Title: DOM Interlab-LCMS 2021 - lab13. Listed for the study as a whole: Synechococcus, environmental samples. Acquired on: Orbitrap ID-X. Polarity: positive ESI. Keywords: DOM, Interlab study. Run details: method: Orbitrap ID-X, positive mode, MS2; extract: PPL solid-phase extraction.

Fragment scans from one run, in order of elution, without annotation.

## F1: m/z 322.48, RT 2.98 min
59.91 = 2; 85.04 = 2; 123.20 = 4; 124.20 = 3; 135.18 = 2; 146.85 = 3; 195.26 = 5; 235.34 = 4; 253.13 = 2; 263.36 = 4; 276.40 = 5; 277.39 = 6; 287.39 = 5; 291.39 = 4; 304.46 = 6; 305.42 = 11; 305.45 = 6; 322.45 = 19; 322.48 = 92; 322.52 = 100; 322.56 = 8

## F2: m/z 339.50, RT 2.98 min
83.88 = 2; 85.11 = 2; 137.21 = 5; 153.22 = 4; 154.25 = 4; 173.55 = 4; 194.81 = 2; 197.25 = 3; 209.26 = 9; 226.31 = 60; 234.04 = 2; 236.30 = 2; 249.42 = 5; 267.45 = 10; 277.44 = 12; 307.43 = 4; 321.43 = 6; 321.47 = 5; 322.45 = 5; 339.46 = 10; 339.50 = 100; 339.53 = 18; 339.57 = 4

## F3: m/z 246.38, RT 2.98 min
55.99 = 2; 82.15 = 6; 83.13 = 7; 93.13 = 2; 97.16 = 6; 100.17 = 6; 100.91 = 1; 110.17 = 16; 115.09 = 3; 120.94 = 2; 124.20 = 6; 125.18 = 100; 126.18 = 13; 133.11 = 3; 142.23 = 42; 152.22 = 21; 173.54 = 6; 177.15 = 7; 181.89 = 2; 184.28 = 42; 188.26 = 9; 192.83 = 1; 246.36 = 9; 246.38 = 9; 246.39 = 50

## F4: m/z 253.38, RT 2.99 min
59.11 = 15; 81.15 = 4; 87.13 = 36; 89.15 = 63; 95.18 = 4; 103.14 = 100; 103.18 = 7; 119.20 = 4; 121.21 = 20; 126.14 = 6; 131.20 = 19; 133.22 = 38; 147.21 = 5; 189.11 = 2; 207.33 = 15; 212.15 = 4; 230.18 = 2; 235.34 = 4; 253.28 = 2; 253.32 = 2; 253.36 = 4; 253.37 = 17; 253.41 = 23

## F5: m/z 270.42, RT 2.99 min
87.13 = 21; 89.15 = 59; 98.12 = 3; 103.14 = 87; 121.21 = 17; 131.20 = 23; 133.22 = 48; 173.54 = 10; 196.33 = 16; 207.33 = 41; 210.36 = 11; 235.35 = 17; 253.38 = 49; 270.40 = 15; 270.41 = 19; 270.44 = 100; 270.47 = 12; 270.55 = 10

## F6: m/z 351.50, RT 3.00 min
85.11 = 4; 87.13 = 6; 88.16 = 5; 146.84 = 4; 146.84 = 4; 146.85 = 3; 146.86 = 4; 160.26 = 14; 174.93 = 4; 224.90 = 4; 273.39 = 7; 289.44 = 8; 301.42 = 12; 315.45 = 6; 319.44 = 12; 333.44 = 8; 333.47 = 17; 334.42 = 7; 334.46 = 7; 351.47 = 11; 351.50 = 100; 351.54 = 36; 351.58 = 6

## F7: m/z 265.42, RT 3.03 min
58.96 = 4; 83.11 = 3; 93.16 = 7; 162.25 = 7; 173.12 = 5; 173.54 = 16; 202.32 = 7; 205.30 = 9; 206.29 = 9; 219.33 = 13; 219.37 = 10; 233.32 = 9; 234.31 = 8; 247.35 = 22; 247.39 = 41; 248.34 = 14; 248.37 = 14; 265.38 = 100; 265.42 = 83

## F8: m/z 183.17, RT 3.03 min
57.00 = 15; 67.12 = 5; 73.01 = 22; 79.13 = 3; 81.15 = 7; 87.11 = 3; 91.04 = 13; 93.16 = 3; 95.14 = 3; 95.18 = 12; 99.14 = 4; 109.17 = 5; 114.08 = 100; 119.09 = 12; 123.20 = 22; 127.18 = 5; 132.10 = 59; 137.23 = 5; 142.10 = 10; 142.12 = 3; 151.22 = 3; 155.14 = 8; 160.13 = 18; 165.25 = 4; 173.54 = 3; 183.22 = 10; 183.28 = 6; 183.30 = 9

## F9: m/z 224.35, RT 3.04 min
57.00 = 10; 58.12 = 7; 60.14 = 6; 73.01 = 6; 79.13 = 11; 91.04 = 4; 91.14 = 7; 93.16 = 39; 95.14 = 3; 98.07 = 9; 114.08 = 100; 119.17 = 5; 121.18 = 15; 132.11 = 15; 138.10 = 3; 142.10 = 53; 156.13 = 5; 160.13 = 23; 165.22 = 26; 173.55 = 3; 178.13 = 4; 201.17 = 4; 206.29 = 3; 206.32 = 4; 206.36 = 5; 224.31 = 6; 224.35 = 66; 224.39 = 41

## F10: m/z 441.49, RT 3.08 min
98.10 = 3; 127.16 = 3; 132.17 = 3; 155.02 = 3; 173.55 = 6; 198.06 = 3; 224.33 = 7; 225.89 = 3; 268.40 = 6; 283.41 = 8; 284.41 = 100; 286.43 = 54; 298.44 = 8; 300.42 = 7; 314.45 = 13; 315.46 = 7; 343.42 = 5; 361.45 = 7; 379.48 = 6; 389.47 = 5; 389.51 = 6; 407.50 = 10; 407.54 = 10; 425.53 = 8; 425.57 = 8

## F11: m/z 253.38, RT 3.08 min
59.11 = 15; 85.04 = 3; 87.13 = 30; 89.15 = 60; 91.03 = 2; 95.18 = 3; 103.14 = 100; 103.18 = 7; 107.18 = 3; 121.21 = 17; 126.14 = 5; 131.20 = 19; 133.22 = 35; 147.21 = 4; 173.54 = 7; 207.33 = 15; 208.30 = 3; 212.15 = 3; 235.34 = 4; 253.37 = 12; 253.41 = 13

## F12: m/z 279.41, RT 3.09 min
57.13 = 3; 64.07 = 1; 69.10 = 1; 112.96 = 1; 149.17 = 24; 163.25 = 15; 172.09 = 1; 173.54 = 5; 191.27 = 2; 201.25 = 9; 210.87 = 1; 216.13 = 2; 217.35 = 8; 218.33 = 3; 219.27 = 34; 219.33 = 3; 220.28 = 3; 233.36 = 3; 234.34 = 2; 235.38 = 3; 238.14 = 1; 247.35 = 7; 257.89 = 1; 261.38 = 30; 262.37 = 4; 279.37 = 84; 279.41 = 100; 279.45 = 11

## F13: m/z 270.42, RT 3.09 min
59.11 = 9; 87.13 = 38; 89.15 = 65; 103.14 = 100; 121.21 = 25; 126.16 = 4; 131.20 = 21; 133.22 = 46; 146.85 = 4; 146.86 = 3; 193.24 = 3; 196.33 = 14; 207.33 = 49; 210.36 = 9; 211.24 = 6; 235.35 = 23; 238.27 = 4; 253.31 = 17; 253.38 = 50; 270.40 = 28; 270.42 = 17; 270.44 = 80; 270.47 = 12; 270.55 = 9

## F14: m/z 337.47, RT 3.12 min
85.04 = 4; 104.96 = 4; 173.55 = 15; 176.86 = 4; 237.10 = 4; 251.19 = 6; 260.35 = 6; 260.78 = 4; 263.36 = 6; 274.38 = 6; 277.39 = 7; 278.41 = 5; 287.39 = 6; 291.42 = 9; 305.42 = 12; 319.45 = 29; 319.48 = 8; 320.43 = 13; 337.44 = 10; 337.47 = 100; 337.51 = 68; 337.55 = 24

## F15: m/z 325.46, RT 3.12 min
75.10 = 12; 93.13 = 20; 127.16 = 12; 139.18 = 13; 153.21 = 10; 155.19 = 9; 167.20 = 6; 169.22 = 7; 173.54 = 25; 174.08 = 6; 181.23 = 16; 199.26 = 12; 209.25 = 11; 241.31 = 12; 245.31 = 7; 259.34 = 9; 261.38 = 9; 262.37 = 12; 279.41 = 10; 280.39 = 11; 293.40 = 10; 307.43 = 30; 308.42 = 17; 308.45 = 9; 325.46 = 100; 325.50 = 92; 325.54 = 48; 325.61 = 11

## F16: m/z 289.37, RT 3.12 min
57.13 = 11; 76.93 = 2; 138.19 = 8; 144.21 = 4; 146.84 = 2; 146.85 = 4; 151.19 = 2; 155.27 = 11; 171.31 = 10; 173.54 = 4; 184.26 = 14; 209.28 = 3; 227.31 = 25; 238.14 = 3; 243.35 = 6; 271.34 = 98; 271.38 = 4; 289.37 = 100; 289.41 = 26; 289.44 = 30; 289.46 = 22; 289.48 = 11

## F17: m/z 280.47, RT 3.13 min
84.13 = 2; 85.04 = 1; 120.20 = 3; 124.20 = 2; 138.26 = 6; 149.17 = 2; 164.31 = 4; 172.09 = 2; 194.31 = 3; 220.28 = 4; 234.15 = 1; 235.19 = 1; 238.83 = 1; 262.37 = 4; 262.39 = 3; 262.40 = 2; 263.40 = 3; 280.37 = 9; 280.40 = 6; 280.41 = 8; 280.43 = 24; 280.47 = 100; 280.50 = 2

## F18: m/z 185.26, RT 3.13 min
55.07 = 14; 57.02 = 3; 57.09 = 4; 79.13 = 18; 83.13 = 5; 85.04 = 100; 85.11 = 20; 91.14 = 5; 93.16 = 19; 95.14 = 4; 97.16 = 8; 103.07 = 23; 107.16 = 19; 107.19 = 4; 117.09 = 3; 118.10 = 5; 121.08 = 2; 121.10 = 9; 121.18 = 47; 123.17 = 2; 125.18 = 19; 126.11 = 9; 139.21 = 11; 144.14 = 10; 149.21 = 24; 167.24 = 6; 167.27 = 3; 185.26 = 11

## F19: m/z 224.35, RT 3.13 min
57.00 = 9; 58.12 = 10; 60.14 = 8; 73.01 = 12; 79.13 = 16; 91.04 = 5; 91.14 = 10; 93.16 = 50; 95.14 = 6; 114.08 = 100; 119.17 = 5; 121.18 = 20; 132.10 = 56; 142.10 = 35; 150.28 = 5; 155.14 = 8; 156.13 = 10; 160.13 = 64; 164.23 = 4; 165.22 = 33; 178.13 = 5; 183.17 = 5; 201.17 = 5; 206.29 = 4; 206.32 = 8; 224.31 = 8; 224.35 = 81; 224.39 = 61

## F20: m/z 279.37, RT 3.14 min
57.13 = 3; 149.17 = 19; 152.01 = 1; 163.25 = 10; 172.09 = 3; 173.54 = 3; 191.27 = 3; 201.25 = 10; 216.13 = 3; 217.35 = 7; 218.33 = 2; 219.27 = 36; 219.33 = 3; 233.36 = 3; 235.38 = 3; 247.35 = 6; 261.38 = 33; 262.37 = 2; 279.37 = 100; 279.41 = 98; 279.45 = 12; 279.51 = 2

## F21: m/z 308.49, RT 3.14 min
136.21 = 3; 146.85 = 3; 146.86 = 2; 162.25 = 3; 176.28 = 4; 182.21 = 2; 205.30 = 3; 262.44 = 7; 267.40 = 5; 277.39 = 3; 290.43 = 4; 291.39 = 4; 291.42 = 12; 308.42 = 6; 308.43 = 3; 308.45 = 23; 308.47 = 5; 308.49 = 100; 308.53 = 10

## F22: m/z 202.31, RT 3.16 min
55.07 = 8; 79.13 = 9; 83.13 = 2; 85.11 = 21; 93.16 = 10; 97.16 = 2; 107.16 = 16; 111.19 = 1; 121.18 = 49; 125.18 = 6; 131.18 = 2; 139.21 = 11; 144.24 = 2; 149.21 = 52; 167.24 = 15; 185.26 = 100; 202.29 = 2; 202.31 = 13

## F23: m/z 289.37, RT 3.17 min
81.11 = 1; 84.13 = 5; 96.14 = 7; 97.12 = 2; 98.16 = 6; 99.14 = 3; 109.14 = 3; 126.18 = 19; 127.16 = 2; 138.19 = 100; 139.20 = 2; 144.21 = 25; 168.23 = 15; 173.55 = 3; 186.26 = 13; 230.33 = 2; 232.31 = 4; 246.39 = 2; 272.34 = 5; 272.40 = 2

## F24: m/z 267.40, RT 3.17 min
95.18 = 7; 103.14 = 3; 109.21 = 8; 112.19 = 8; 124.20 = 40; 130.91 = 3; 146.85 = 4; 146.85 = 4; 189.29 = 15; 190.31 = 18; 207.32 = 7; 217.31 = 24; 222.33 = 8; 222.37 = 40; 235.34 = 41; 235.38 = 22; 249.37 = 15; 250.35 = 10; 267.40 = 100; 267.43 = 69

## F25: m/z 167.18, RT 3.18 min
55.07 = 3; 57.02 = 9; 57.09 = 5; 75.12 = 3; 79.13 = 5; 85.04 = 100; 93.16 = 6; 103.07 = 23; 107.16 = 4; 107.19 = 5; 109.17 = 3; 121.10 = 11; 121.18 = 6; 125.18 = 2; 126.11 = 4; 139.13 = 2; 139.21 = 4; 144.14 = 5; 149.17 = 4; 149.21 = 4; 149.24 = 3; 167.20 = 2; 167.24 = 8; 167.25 = 3; 167.27 = 4; 167.28 = 3

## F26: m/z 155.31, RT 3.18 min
55.11 = 3; 69.14 = 3; 73.01 = 3; 73.15 = 12; 79.13 = 5; 83.17 = 1; 91.04 = 2; 96.18 = 3; 97.16 = 1; 114.08 = 4; 114.20 = 100; 155.31 = 19

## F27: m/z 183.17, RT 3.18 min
57.00 = 12; 67.12 = 3; 73.01 = 21; 81.15 = 5; 91.04 = 12; 93.16 = 3; 95.14 = 3; 95.18 = 5; 99.14 = 3; 109.17 = 3; 114.08 = 100; 119.06 = 2; 119.09 = 7; 123.17 = 2; 123.20 = 9; 132.11 = 54; 137.23 = 4; 142.10 = 10; 142.12 = 2; 151.23 = 4; 155.14 = 7; 160.13 = 18; 165.25 = 3; 173.54 = 4; 183.28 = 6; 183.30 = 5; 183.33 = 3; 183.37 = 3

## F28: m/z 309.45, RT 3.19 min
59.11 = 33; 97.12 = 3; 173.54 = 10; 180.28 = 6; 204.30 = 6; 205.30 = 6; 223.33 = 5; 224.34 = 6; 246.36 = 5; 249.37 = 10; 263.40 = 7; 268.15 = 3; 277.39 = 9; 291.42 = 29; 292.41 = 12; 309.41 = 10; 309.45 = 100; 309.49 = 40

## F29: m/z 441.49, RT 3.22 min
211.28 = 1; 223.33 = 3; 226.30 = 2; 241.36 = 2; 253.37 = 2; 258.35 = 2; 267.40 = 2; 271.36 = 2; 283.41 = 35; 284.41 = 4; 285.43 = 20; 286.43 = 2; 297.44 = 2; 299.42 = 3; 313.45 = 6; 314.46 = 3; 407.50 = 1; 426.45 = 1; 441.42 = 1; 441.49 = 100

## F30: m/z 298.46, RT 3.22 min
85.04 = 5; 101.94 = 5; 114.20 = 69; 146.84 = 4; 146.84 = 8; 147.23 = 6; 172.12 = 4; 173.54 = 6; 189.28 = 7; 212.83 = 4; 234.34 = 8; 235.19 = 5; 238.38 = 7; 239.38 = 7; 280.40 = 6; 280.43 = 7; 281.39 = 7; 281.43 = 6; 298.39 = 10; 298.42 = 21; 298.44 = 20; 298.46 = 100; 298.50 = 99

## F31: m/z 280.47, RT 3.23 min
85.04 = 5; 120.20 = 3; 121.10 = 1; 138.26 = 6; 149.17 = 2; 166.25 = 2; 172.09 = 1; 173.55 = 3; 196.33 = 4; 198.24 = 1; 206.32 = 2; 216.27 = 13; 217.27 = 1; 220.28 = 4; 234.15 = 2; 234.30 = 7; 235.19 = 1; 262.37 = 2; 262.39 = 2; 262.44 = 3; 263.40 = 4; 280.37 = 9; 280.40 = 6; 280.41 = 7; 280.43 = 27; 280.47 = 100; 280.51 = 3

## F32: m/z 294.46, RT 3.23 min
58.12 = 2; 74.97 = 1; 96.18 = 3; 120.20 = 7; 173.54 = 3; 181.78 = 1; 212.15 = 1; 230.38 = 3; 234.34 = 2; 248.41 = 4; 250.43 = 2; 276.40 = 2; 276.43 = 4; 277.39 = 4; 278.38 = 2; 294.39 = 3; 294.42 = 11; 294.46 = 100; 294.50 = 38

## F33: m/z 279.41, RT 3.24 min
57.13 = 3; 85.04 = 5; 149.17 = 24; 172.09 = 1; 173.54 = 6; 187.27 = 3; 188.28 = 3; 198.24 = 1; 201.25 = 2; 216.27 = 14; 217.35 = 6; 218.33 = 3; 219.27 = 44; 219.33 = 3; 220.28 = 2; 229.32 = 3; 233.36 = 6; 234.15 = 2; 234.30 = 5; 234.34 = 3; 238.15 = 1; 247.35 = 12; 261.38 = 32; 262.37 = 3; 266.84 = 1; 279.37 = 100; 279.41 = 85; 279.45 = 12

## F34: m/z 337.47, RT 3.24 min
70.94 = 4; 85.04 = 4; 123.68 = 5; 126.98 = 4; 149.83 = 4; 173.55 = 18; 190.27 = 6; 202.29 = 5; 231.06 = 4; 276.40 = 6; 277.39 = 7; 278.38 = 5; 291.42 = 7; 305.42 = 10; 306.42 = 5; 319.45 = 31; 320.43 = 13; 337.44 = 11; 337.47 = 100; 337.51 = 81; 337.55 = 42

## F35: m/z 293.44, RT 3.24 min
61.03 = 2; 77.98 = 2; 87.13 = 5; 146.83 = 2; 146.85 = 4; 146.85 = 3; 147.19 = 2; 149.17 = 4; 205.30 = 4; 216.32 = 4; 217.83 = 2; 221.01 = 2; 231.38 = 3; 234.34 = 3; 247.35 = 4; 247.39 = 8; 248.41 = 4; 257.38 = 5; 275.37 = 12; 275.41 = 18; 276.39 = 5; 276.43 = 4; 293.40 = 17; 293.44 = 100; 293.48 = 18

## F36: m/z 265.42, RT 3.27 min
69.10 = 2; 73.87 = 2; 159.24 = 3; 173.55 = 5; 176.28 = 3; 182.00 = 2; 183.08 = 3; 205.30 = 4; 219.33 = 5; 220.31 = 4; 221.35 = 21; 233.32 = 4; 233.36 = 3; 247.35 = 11; 247.39 = 15; 248.34 = 5; 248.37 = 7; 265.38 = 35; 265.42 = 100; 265.46 = 6

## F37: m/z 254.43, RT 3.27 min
56.11 = 3; 70.91 = 2; 71.90 = 1; 87.13 = 3; 103.14 = 2; 133.20 = 3; 170.19 = 12; 173.54 = 8; 180.32 = 4; 184.93 = 2; 186.21 = 7; 188.22 = 6; 193.17 = 2; 194.27 = 4; 194.31 = 3; 198.28 = 23; 208.30 = 3; 214.23 = 11; 232.26 = 3; 236.36 = 4; 236.40 = 10; 254.35 = 7; 254.37 = 4; 254.39 = 28; 254.43 = 100; 254.46 = 3

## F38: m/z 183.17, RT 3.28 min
55.11 = 2; 57.00 = 13; 67.12 = 2; 73.01 = 23; 81.15 = 3; 91.04 = 11; 95.18 = 5; 99.14 = 3; 105.17 = 2; 109.17 = 3; 114.08 = 100; 119.09 = 7; 119.20 = 2; 123.20 = 9; 127.18 = 2; 132.10 = 61; 137.09 = 2; 137.23 = 3; 142.10 = 11; 142.12 = 3; 151.22 = 3; 155.14 = 7; 160.13 = 16; 173.54 = 2; 183.17 = 2; 183.28 = 4; 183.30 = 6; 183.37 = 2

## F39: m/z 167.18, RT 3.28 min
55.07 = 3; 57.02 = 7; 57.09 = 4; 79.13 = 6; 85.04 = 100; 85.11 = 2; 91.14 = 3; 93.16 = 5; 95.14 = 3; 103.07 = 24; 105.17 = 3; 107.16 = 4; 107.19 = 4; 109.17 = 3; 121.10 = 10; 121.18 = 5; 125.18 = 3; 126.11 = 4; 139.21 = 5; 144.14 = 3; 149.17 = 2; 149.21 = 6; 167.24 = 10; 167.25 = 4; 167.27 = 3

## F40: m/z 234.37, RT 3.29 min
55.07 = 2; 72.12 = 13; 74.13 = 15; 83.13 = 10; 85.11 = 3; 86.15 = 8; 98.13 = 3; 108.07 = 4; 110.17 = 45; 111.15 = 12; 114.08 = 4; 114.17 = 12; 116.19 = 16; 128.20 = 25; 143.21 = 8; 152.22 = 22; 170.25 = 11; 171.08 = 4; 189.11 = 4; 194.12 = 12; 202.31 = 36; 209.87 = 2; 212.15 = 3; 234.34 = 21; 234.38 = 100; 234.42 = 16

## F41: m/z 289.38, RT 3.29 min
57.13 = 8; 126.18 = 3; 138.19 = 13; 144.21 = 4; 146.84 = 3; 146.85 = 2; 146.86 = 2; 171.31 = 8; 173.54 = 4; 186.26 = 3; 193.10 = 3; 229.35 = 4; 231.31 = 9; 237.86 = 2; 238.14 = 5; 249.15 = 4; 257.40 = 4; 271.34 = 5; 289.38 = 100; 289.41 = 19; 289.44 = 43; 289.46 = 11; 289.48 = 8; 289.51 = 8

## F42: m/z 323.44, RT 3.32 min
173.54 = 5; 231.31 = 3; 255.33 = 6; 263.36 = 5; 273.36 = 11; 278.38 = 3; 287.39 = 25; 291.39 = 8; 291.42 = 3; 305.42 = 28; 305.45 = 5; 306.40 = 4; 306.44 = 3; 309.39 = 1; 323.44 = 100; 323.48 = 35; 323.52 = 13

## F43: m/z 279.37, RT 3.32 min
57.13 = 2; 95.14 = 2; 135.10 = 1; 149.17 = 14; 172.09 = 1; 173.54 = 2; 188.28 = 2; 201.25 = 9; 216.13 = 2; 216.27 = 1; 219.27 = 37; 219.33 = 2; 220.28 = 1; 233.36 = 4; 234.15 = 1; 234.34 = 1; 235.38 = 2; 238.14 = 1; 247.35 = 6; 261.35 = 2; 261.38 = 11; 262.37 = 3; 262.40 = 2; 279.37 = 100; 279.41 = 30; 279.45 = 9

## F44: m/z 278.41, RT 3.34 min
83.13 = 3; 85.08 = 1; 128.20 = 8; 149.17 = 4; 166.25 = 4; 170.10 = 2; 173.54 = 4; 192.24 = 1; 201.24 = 2; 210.32 = 6; 214.13 = 4; 218.33 = 6; 219.27 = 25; 228.35 = 11; 232.21 = 2; 246.36 = 3; 246.38 = 3; 247.35 = 3; 260.39 = 3; 261.38 = 4; 278.38 = 7; 278.41 = 100; 278.45 = 47; 278.49 = 11

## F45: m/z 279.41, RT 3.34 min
57.13 = 2; 78.88 = 1; 85.04 = 1; 146.84 = 2; 146.85 = 1; 149.17 = 23; 172.09 = 2; 173.54 = 2; 188.28 = 2; 198.24 = 1; 201.25 = 11; 216.13 = 3; 216.27 = 3; 216.32 = 3; 219.27 = 36; 219.33 = 3; 220.28 = 3; 229.32 = 3; 233.36 = 4; 234.34 = 3; 247.35 = 7; 261.35 = 3; 261.38 = 13; 262.37 = 5; 262.40 = 3; 279.37 = 100; 279.41 = 41; 279.45 = 15

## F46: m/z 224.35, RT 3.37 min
57.00 = 6; 58.12 = 14; 60.14 = 8; 73.01 = 10; 79.13 = 14; 91.14 = 10; 93.16 = 55; 95.14 = 5; 114.08 = 97; 119.17 = 7; 121.18 = 22; 132.11 = 53; 137.20 = 8; 142.10 = 37; 155.14 = 6; 156.13 = 9; 160.13 = 58; 165.22 = 31; 178.13 = 6; 183.17 = 6; 201.17 = 5; 206.25 = 7; 206.32 = 7; 224.28 = 5; 224.31 = 11; 224.35 = 100; 224.39 = 47; 224.42 = 5

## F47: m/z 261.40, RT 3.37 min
84.13 = 47; 86.15 = 3; 86.18 = 100; 130.18 = 15; 132.23 = 62; 142.19 = 5; 155.09 = 1; 169.25 = 3; 173.54 = 5; 198.31 = 18; 215.33 = 3; 243.35 = 6; 244.36 = 16; 261.38 = 15; 261.40 = 19; 261.42 = 8; 261.46 = 3

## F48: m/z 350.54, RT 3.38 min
69.01 = 2; 146.85 = 3; 146.85 = 4; 146.88 = 2; 149.19 = 2; 151.25 = 4; 201.29 = 4; 225.89 = 2; 246.34 = 7; 283.40 = 6; 291.39 = 6; 306.51 = 4; 309.41 = 4; 309.45 = 4; 310.44 = 7; 319.44 = 4; 333.44 = 12; 333.47 = 14; 350.43 = 3; 350.47 = 19; 350.51 = 32; 350.54 = 100; 350.58 = 15

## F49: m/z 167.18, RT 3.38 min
55.07 = 1; 57.02 = 8; 57.09 = 6; 75.12 = 2; 79.13 = 4; 85.04 = 100; 93.16 = 4; 95.14 = 3; 103.07 = 23; 107.16 = 2; 107.19 = 6; 109.17 = 2; 121.10 = 13; 125.18 = 4; 126.11 = 4; 139.13 = 1; 139.21 = 3; 144.14 = 7; 149.17 = 3; 149.21 = 3; 149.24 = 3; 167.24 = 8; 167.25 = 4; 167.27 = 5; 167.28 = 3

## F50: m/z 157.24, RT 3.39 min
53.09 = 2; 55.07 = 7; 55.11 = 3; 57.02 = 2; 67.12 = 6; 69.14 = 9; 77.12 = 1; 79.13 = 54; 81.11 = 4; 91.14 = 11; 93.16 = 100; 95.14 = 13; 95.18 = 5; 97.16 = 100; 105.15 = 3; 111.19 = 44; 121.18 = 30; 139.21 = 90; 157.24 = 9

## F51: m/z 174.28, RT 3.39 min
55.07 = 2; 67.12 = 2; 69.14 = 4; 79.13 = 21; 81.11 = 1; 91.14 = 3; 93.16 = 56; 95.14 = 2; 95.18 = 3; 97.16 = 47; 111.19 = 34; 114.20 = 5; 121.18 = 15; 139.21 = 100; 157.24 = 67; 174.26 = 3; 174.30 = 2
